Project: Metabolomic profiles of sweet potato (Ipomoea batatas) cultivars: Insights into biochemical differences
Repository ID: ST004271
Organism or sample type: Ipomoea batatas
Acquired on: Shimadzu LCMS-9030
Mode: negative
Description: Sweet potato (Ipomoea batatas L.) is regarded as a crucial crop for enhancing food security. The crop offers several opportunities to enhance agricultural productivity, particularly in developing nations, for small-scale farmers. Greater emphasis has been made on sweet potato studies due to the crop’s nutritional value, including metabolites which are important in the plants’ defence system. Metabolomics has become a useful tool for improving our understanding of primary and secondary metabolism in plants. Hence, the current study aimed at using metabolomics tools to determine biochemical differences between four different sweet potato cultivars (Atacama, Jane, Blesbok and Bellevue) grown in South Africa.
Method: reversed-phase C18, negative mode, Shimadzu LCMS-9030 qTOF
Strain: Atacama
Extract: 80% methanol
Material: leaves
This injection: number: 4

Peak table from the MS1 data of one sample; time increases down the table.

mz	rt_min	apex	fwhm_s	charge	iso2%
313.0050	4.53	1.2e3	1	-	-
421.0707	4.53	3.7e3	6	-	-
713.3616	4.53	2.4e3	6	-	-
537.1992	4.53	1.7e3	7	-	-
435.2149	4.53	1.5e3	8	-	-
583.2165	4.53	1.3e3	14	-	-
403.1773	4.53	2.0e3	5	-	-
517.2123	4.53	1.3e3	6	-	-
919.4417	4.54	1.4e3	5	1	-
461.0164	4.54	2.7e3	8	-	-
423.1879	4.54	1.5e3	3	-	-
909.1586	4.54	1.1e3	7	-	-
485.2401	4.55	3.2e3	9	-	-
395.2057	4.55	1.8e3	6	-	-
482.9977	4.55	1.5e3	9	-	-
445.2449	4.55	4.0e3	10	-	-
453.2265	4.55	1.6e3	6	-	-
875.4140	4.55	1.1e3	7	-	-
581.2711	4.56	1.2e3	4	-	-
227.1290	4.56	3.0e3	5	-	-
939.6447	4.56	1.1e3	12	-	-
713.4754	4.56	1.6e3	15	1	-
387.1670	4.56	1.0e3	12	-	-
363.1947	4.57	1.1e3	6	-	-
600.2946	4.57	1.0e3	8	-	-
598.2815	4.57	4.0e3	5	-	-
193.0871	4.57	2.4e3	5	-	-
396.0265	4.57	1.5e3	2	-	-
587.3085	4.57	1.1e3	7	-	-
415.0112	4.58	1.9e3	7	-	-
251.0944	4.58	1.2e3	7	-	-
599.2836	4.58	1.8e3	6	-	-
659.2727	4.58	1.4e3	8	-	-
486.2433	4.58	1.1e3	7	-	-
620.2638	4.58	1.1e3	6	-	-
395.0100	4.59	2.9e3	2	-	-
589.3242	4.59	2.2e3	7	-	-
664.2717	4.59	1.1e3	4	-	-
657.2571	4.60	1.3e3	10	-	-
662.2555	4.60	1.1e3	6	-	-
581.2759	4.60	1.3e3	6	-	-
561.1958	4.60	1.1e3	7	-	-
561.2722	4.61	2.3e3	20	-	-
661.2520	4.61	2.6e3	6	-	-
479.2033	4.61	2.0e3	7	-	-
603.2823	4.61	3.7e3	16	-	-
481.2029	4.62	2.3e3	6	-	-
605.2941	4.62	1.1e3	1	-	-
604.2860	4.62	1.3e3	15	-	-
567.2587	4.64	1.3e3	8	-	-
537.1025	4.64	3.8e3	45	1	-
677.2481	4.64	1.9e3	5	1	-
659.2347	4.64	1.3e3	5	-	-
463.0890	4.65	3.9e3	35	1	-
225.0632	4.65	1.5e3	6	-	-
537.2842	4.66	1.5e3	5	-	-
714.3656	4.66	1.3e3	6	-	-
219.0513	4.66	1.3e3	5	-	-
480.2171	4.66	1.1e3	4	-	-
575.2519	4.66	1.9e3	6	-	-
354.0866	4.66	1.1e3	5	-	-
214.1530	4.66	1.3e3	4	-	-
509.2579	4.66	1.2e3	7	-	-
637.2423	4.67	1.8e3	6	-	-
358.0722	4.67	1.7e3	6	-	-
713.3616	4.67	3.0e3	7	-	-
753.3568	4.68	1.6e3	11	-	-
875.4152	4.69	1.4e3	8	1	-
645.2570	4.69	2.2e3	10	1	-
605.3164	4.70	1.2e3	6	-	-
919.4411	4.70	3.0e3	5	1	-
321.1379	4.70	2.4e3	6	-	-
601.2672	4.70	1.2e3	9	-	-
565.2220	4.71	1.1e3	4	-	-
550.2386	4.71	2.2e3	5	-	-
920.4472	4.72	1.3e3	4	-	-
519.2250	4.72	3.6e3	7	1	-
329.2335	4.72	2.6e3	9	-	-
609.1470	4.72	1.0e3	23	-	-
705.2551	4.75	2.1e3	5	1	-
223.1102	4.75	1.9e3	7	-	-
720.2649	4.75	1.1e3	5	1	-
322.2029	4.76	1.5e3	5	-	-
947.4365	4.76	1.3e3	5	-	-
577.2802	4.76	1.0e3	3	-	-
669.2613	4.77	1.0e3	11	-	-
642.2654	4.77	1.1e3	6	-	-
591.3030	4.77	2.7e3	11	-	-
749.2459	4.77	1.9e3	5	-	-
741.3566	4.78	1.3e3	8	-	-
488.9812	4.78	1.6e3	7	-	-
731.3280	4.78	1.6e3	6	1	-
477.2148	4.79	1.7e3	9	-	-
629.2267	4.79	1.7e3	6	-	-
641.2629	4.79	2.5e3	5	-	-
579.2599	4.80	1.9e3	12	-	-
575.2141	4.80	1.2e3	6	-	-
395.0091	4.80	3.3e3	18	1	-
571.4003	4.80	1.3e3	5	-	-
619.2624	4.81	2.7e3	5	1	-
525.2708	4.81	1.1e3	6	-	-
567.2595	4.82	2.1e3	6	-	-
539.2146	4.82	1.4e3	6	-	-
577.2873	4.82	2.4e3	6	-	-
598.2807	4.83	1.9e3	5	1	-
619.7641	4.83	1.7e3	5	-	-
609.1470	4.84	1.0e3	23	-	-
285.2076	4.85	1.4e3	5	-	-
581.2732	4.87	3.3e3	12	-	-
583.2733	4.87	1.4e3	12	1	-
287.2229	4.87	2.1e3	5	-	-
592.3064	4.87	1.2e3	10	-	-
239.1291	4.88	1.6e3	5	-	-
582.2764	4.88	1.1e3	12	-	-
361.1636	4.90	2.5e3	5	-	-
236.1054	4.90	1.7e3	5	-	-
294.1794	4.90	2.7e3	7	-	-
589.2878	4.90	1.5e3	11	-	-
553.2276	4.98	3.6e3	5	1	-
583.2169	4.98	3.5e3	6	-	-
417.1928	4.98	3.0e3	6	1	-
621.2152	4.99	1.6e3	5	1	-
971.4878	4.99	1.1e3	4	-	-
567.2225	5.00	1.5e3	5	-	-
477.2260	5.00	1.3e3	8	-	-
509.2381	5.00	1.3e3	6	-	-
584.2202	5.00	1.2e3	6	-	-
194.0821	5.00	1.7e3	5	-	-
543.1983	5.00	1.3e3	6	-	-
727.2421	5.04	1.8e3	5	-	-
738.3647	5.06	1.9e3	11	-	-
728.3351	5.06	1.2e3	2	-	-
691.3557	5.06	1.4e3	10	1	-
341.2337	5.06	1.2e3	12	-	-
445.2448	5.07	4.3e3	6	1	13
737.3618	5.07	4.0e3	12	-	-
727.3325	5.07	1.9e3	12	-	-
494.2248	5.07	1.5e3	8	-	-
435.2161	5.08	2.0e3	7	1	-
573.3289	5.09	1.4e3	7	-	-
594.2686	5.13	2.0e3	8	-	-
647.2722	5.14	3.9e3	5	1	-
603.2819	5.15	2.1e3	6	-	-
225.0619	5.17	1.0e3	3	-	-
558.1211	5.18	1.2e3	5	-	-
253.1031	5.20	2.6e3	6	-	-
298.8072	5.22	1.2e3	9	-	-
522.2802	5.24	1.9e3	6	-	-
593.1312	5.24	2.5e3	5	1	-
903.4466	5.25	1.2e3	6	1	-
225.0628	5.25	1.1e3	13	-	-
563.2635	5.25	1.1e3	13	-	-
309.2072	5.26	1.8e3	11	-	-
523.2915	5.26	3.9e3	11	-	-
561.2718	5.27	1.8e3	6	-	-
524.2957	5.27	1.4e3	5	-	-
285.1202	5.27	1.3e3	5	-	-
549.1050	5.30	2.2e3	5	-	-
653.4426	5.30	2.7e3	6	-	-
305.1763	5.30	1.1e3	4	-	-
567.2778	5.31	2.3e3	13	1	-
655.4412	5.31	1.2e3	5	-	-
576.3117	5.32	2.5e3	12	-	-
447.1350	5.32	2.1e3	7	-	-
654.4464	5.32	1.2e3	5	-	-
286.2390	5.36	3.2e3	5	1	-
529.3027	5.39	1.9e3	11	-	-
427.2741	5.39	1.2e3	5	-	-
573.2891	5.42	1.1e3	20	-	-
310.2107	5.43	1.8e3	5	-	-
479.2657	5.46	1.5e3	5	-	-
469.2219	5.47	1.6e3	5	1	-
451.2348	5.48	2.1e3	9	-	-
471.2374	5.50	1.2e3	6	-	-
505.2818	5.54	2.0e3	7	1	-
461.2318	5.56	3.3e3	12	-	-
507.2965	5.56	1.0e3	7	-	-
269.1314	5.60	1.7e3	7	-	-
693.3358	5.60	2.0e3	5	-	-
353.1794	5.63	1.2e3	12	-	-
717.2930	5.67	1.3e3	15	1	-
311.2232	5.67	1.0e3	6	-	-
629.2264	5.68	3.2e3	5	1	-
233.1548	5.70	2.6e3	5	-	-
112.9852	5.72	2.2e3	69	-	-
549.2384	5.73	1.1e3	10	-	-
225.0625	5.75	1.1e3	6	-	-
277.1449	5.76	1.6e3	7	-	-
431.2445	5.78	4.0e3	6	1	-
433.2595	5.80	2.0e3	6	-	-
521.2536	5.89	1.0e3	6	-	-
531.2822	5.90	1.8e3	6	-	-
463.2474	5.90	2.6e3	8	1	-
697.3226	5.90	1.4e3	3	-	-
707.3511	5.92	4.1e3	6	1	-
315.2542	5.93	1.4e3	5	-	-
695.3511	5.95	2.9e3	6	1	-
741.1480	5.99	1.4e3	6	-	-
355.1953	5.99	1.2e3	14	-	-
383.2238	6.00	1.1e3	6	-	-
673.2171	6.01	2.4e3	5	1	34
361.2001	6.01	1.2e3	5	-	-
697.3215	6.04	1.1e3	6	-	-
501.2295	6.05	1.5e3	11	1	-
720.3548	6.05	2.2e3	7	-	-
709.3237	6.05	1.6e3	6	1	-
529.2566	6.06	4.4e3	6	1	-
591.2591	6.06	3.0e3	7	1	-
883.4201	6.06	2.7e3	7	1	-
465.2510	6.07	1.3e3	8	-	-
579.2592	6.07	1.1e3	7	-	-
531.2577	6.07	2.9e3	5	-	-
499.2469	6.07	2.1e3	7	-	-
643.2419	6.08	1.3e3	9	-	-
567.2591	6.08	1.3e3	8	-	-
465.2767	6.08	2.3e3	5	-	-
577.2570	6.09	1.9e3	9	-	-
551.2546	6.09	2.4e3	9	-	-
250.1450	6.10	3.8e3	6	1	-
315.2544	6.11	1.2e3	6	-	-
333.1359	6.14	1.5e3	4	-	-
266.1513	6.15	3.2e3	5	-	-
267.1457	6.15	1.4e3	5	-	-
685.4826	6.16	1.5e3	11	1	-
497.2533	6.17	3.0e3	9	-	-
702.2433	6.17	1.2e3	4	-	-
535.2694	6.17	1.3e3	2	-	-
545.2979	6.18	2.9e3	2	1	-
733.2389	6.18	3.0e3	6	1	36
713.4838	6.18	1.2e3	1	-	-
582.1700	6.19	2.1e3	17	2	-
847.3146	6.19	1.6e3	3	1	53
711.7607	6.19	1.2e3	1	-	-
839.3473	6.19	1.1e3	2	-	-
723.3258	6.20	3.1e3	3	-	-
397.0474	6.20	2.2e3	1	-	-
774.2794	6.20	3.6e3	11	-	-
723.4788	6.20	2.7e3	2	-	-
765.3923	6.20	2.3e3	8	1	-
713.1205	6.20	1.7e3	7	-	-
715.5839	6.20	1.6e3	2	-	-
716.0389	6.20	1.3e3	2	-	-
711.9787	6.20	1.2e3	1	2	-
718.1705	6.20	1.2e3	2	-	-
533.2975	6.20	1.2e3	4	-	-
771.2925	6.20	1.1e3	6	-	-
723.7961	6.21	2.6e3	2	-	-
718.0099	6.21	1.5e3	2	-	-
716.6233	6.21	1.5e3	3	-	-
716.4292	6.21	1.5e3	2	3	-
718.1247	6.21	1.3e3	2	-	-
718.8902	6.21	1.2e3	2	-	-
867.4277	6.21	1.1e3	7	-	-
724.2641	6.21	3.6e3	2	-	-
724.1645	6.21	2.5e3	6	-	-
788.3545	6.21	2.0e3	10	-	-
718.2546	6.21	1.8e3	2	-	-
716.5910	6.21	1.7e3	2	-	-
717.7025	6.21	1.6e3	2	-	-
725.3250	6.21	1.3e3	6	-	-
726.1543	6.21	1.2e3	5	2	-
717.0734	6.21	1.1e3	4	-	-
676.2262	6.22	3.4e3	1	-	-
759.3496	6.22	2.0e3	10	-	-
716.1661	6.22	1.7e3	3	-	-
676.4482	6.22	1.5e3	4	-	-
416.1495	6.22	1.5e3	7	-	-
717.9567	6.22	1.5e3	1	-	-
716.8736	6.22	1.4e3	2	-	-
677.2121	6.22	1.3e3	3	-	-
721.0234	6.22	1.3e3	2	-	-
677.1611	6.22	1.2e3	4	-	-
724.4223	6.22	1.1e3	6	-	-
444.1442	6.22	1.1e3	9	-	-
715.9795	6.22	1.1e3	2	-	-
711.9138	6.22	1.0e3	3	-	-
711.7916	6.22	1.0e3	3	3	-
724.2020	6.22	2.6e3	8	1	-
717.8744	6.22	2.0e3	3	-	-
714.9324	6.22	1.7e3	5	2	-
725.0331	6.22	1.6e3	8	2	-
715.0663	6.22	1.3e3	2	-	-
776.3460	6.22	1.3e3	7	-	-
779.3742	6.22	1.3e3	7	-	-
715.7185	6.22	1.3e3	4	3	-
725.2873	6.22	1.2e3	4	-	-
720.7220	6.22	1.2e3	3	-	-
787.3505	6.22	4.3e3	10	-	-
724.3279	6.22	3.4e3	7	2	-
723.2923	6.22	2.8e3	3	-	-
277.2176	6.22	2.7e3	8	-	-
723.6567	6.22	2.6e3	8	-	-
715.9011	6.22	2.0e3	2	3	-
724.9062	6.22	1.9e3	8	-	-
461.1523	6.22	1.9e3	5	-	-
715.1116	6.22	1.7e3	4	3	-
724.5179	6.22	1.7e3	1	-	-
716.7217	6.22	1.6e3	6	-	-
676.0762	6.22	1.5e3	3	-	-
714.0688	6.22	1.3e3	2	-	-
717.4868	6.22	1.2e3	5	2	-
717.7424	6.22	1.2e3	3	2	-
718.9175	6.22	1.1e3	2	-	-
716.2556	6.22	1.1e3	3	-	-
724.4527	6.23	4.0e3	6	1	-
723.3119	6.23	3.9e3	4	-	-
723.6965	6.23	3.0e3	7	3	-
720.9774	6.23	1.9e3	2	-	-
724.8663	6.23	1.8e3	8	3	-
676.5391	6.23	1.4e3	1	-	-
716.4439	6.23	1.3e3	4	2	-
725.1293	6.23	1.2e3	5	3	-
719.0521	6.23	1.1e3	4	-	-
716.3444	6.23	3.2e3	9	-	-
711.8954	6.23	2.2e3	3	-	-
725.4966	6.23	2.1e3	6	-	-
716.2912	6.23	1.8e3	1	-	-
725.6053	6.23	1.6e3	6	1	-
724.7364	6.23	1.4e3	6	2	-
712.9631	6.23	1.3e3	7	-	-
714.1162	6.23	1.2e3	5	-	-
719.7492	6.23	1.1e3	1	-	-
676.0061	6.23	1.1e3	3	-	-
678.3700	6.24	4.2e3	8	1	-
716.8622	6.24	2.1e3	2	3	-
716.6356	6.24	1.7e3	2	-	-
676.2522	6.24	1.7e3	3	1	-
712.1075	6.24	1.6e3	2	-	-
715.8567	6.24	1.5e3	2	3	-
717.5031	6.24	1.3e3	4	3	-
724.5772	6.24	1.2e3	8	-	-
725.4192	6.24	1.2e3	7	-	-
723.7883	6.24	3.7e3	6	-	-
718.4979	6.24	1.9e3	4	-	-
724.5459	6.24	1.7e3	2	-	-
718.2044	6.24	1.7e3	2	3	-
713.9804	6.24	1.7e3	2	-	-
713.0243	6.24	1.3e3	7	-	-
718.3090	6.24	1.3e3	2	-	-
724.2378	6.24	4.0e3	7	1	22
723.8331	6.24	3.8e3	6	-	-
724.9471	6.24	1.7e3	6	-	-
717.9584	6.24	1.5e3	3	-	-
676.4660	6.24	1.5e3	3	-	-
713.8570	6.24	1.4e3	2	-	-
718.8227	6.24	1.3e3	3	-	-
724.6982	6.24	1.3e3	5	-	-
724.8035	6.24	1.3e3	7	-	-
806.3289	6.24	1.1e3	10	-	-
712.9944	6.24	1.1e3	5	2	-
714.9004	6.24	1.1e3	2	2	-
720.7608	6.24	1.1e3	4	-	-
724.4875	6.25	2.6e3	7	2	-
723.5682	6.25	2.3e3	5	-	-
724.1050	6.25	2.0e3	8	-	-
715.4939	6.25	1.9e3	4	-	-
713.0806	6.25	1.8e3	2	-	-
720.3492	6.25	1.5e3	3	-	-
713.9302	6.25	1.3e3	3	-	-
716.0389	6.25	1.2e3	2	-	-
713.0605	6.25	1.9e3	5	-	-
721.0044	6.25	1.6e3	2	-	-
715.2054	6.25	1.5e3	6	-	-
720.2719	6.25	1.4e3	4	-	-
723.7268	6.25	1.3e3	1	-	-
714.8506	6.25	1.3e3	7	3	-
675.9784	6.25	1.1e3	2	-	-
725.9010	6.25	1.1e3	5	3	-
721.0467	6.25	1.1e3	2	-	-
778.2912	6.25	1.1e3	9	-	-
717.4132	6.25	1.1e3	5	2	-
721.7635	6.26	4.3e3	6	-	-
716.6822	6.26	1.6e3	4	3	-
721.0824	6.26	1.6e3	2	-	-
715.2651	6.26	1.5e3	4	-	-
676.1700	6.26	1.3e3	3	-	-
718.5708	6.26	1.3e3	1	-	-
714.4984	6.26	1.2e3	7	-	-
676.1021	6.26	1.0e3	2	-	-
722.9050	6.26	3.3e3	3	-	-
718.0116	6.26	2.7e3	2	-	-
716.1250	6.26	2.3e3	3	-	-
792.3632	6.26	1.7e3	9	-	-
718.1719	6.26	1.5e3	2	-	-
675.1799	6.26	1.4e3	1	-	-
715.6121	6.26	1.3e3	5	-	-
716.3854	6.26	1.3e3	4	-	-
718.3462	6.26	1.1e3	2	-	-
723.4695	6.26	2.6e3	5	2	-
723.6119	6.26	2.5e3	8	1	-
920.8579	6.26	1.8e3	8	-	-
715.7768	6.26	1.7e3	1	2	-
715.2434	6.26	1.6e3	1	-	-
718.2624	6.26	1.5e3	3	-	-
717.3517	6.26	1.5e3	2	-	-
725.1645	6.26	1.2e3	7	2	-
675.7980	6.26	1.1e3	2	3	-
715.0711	6.26	1.0e3	4	-	-
723.8743	6.27	2.7e3	6	-	-
527.2543	6.27	2.7e3	8	-	-
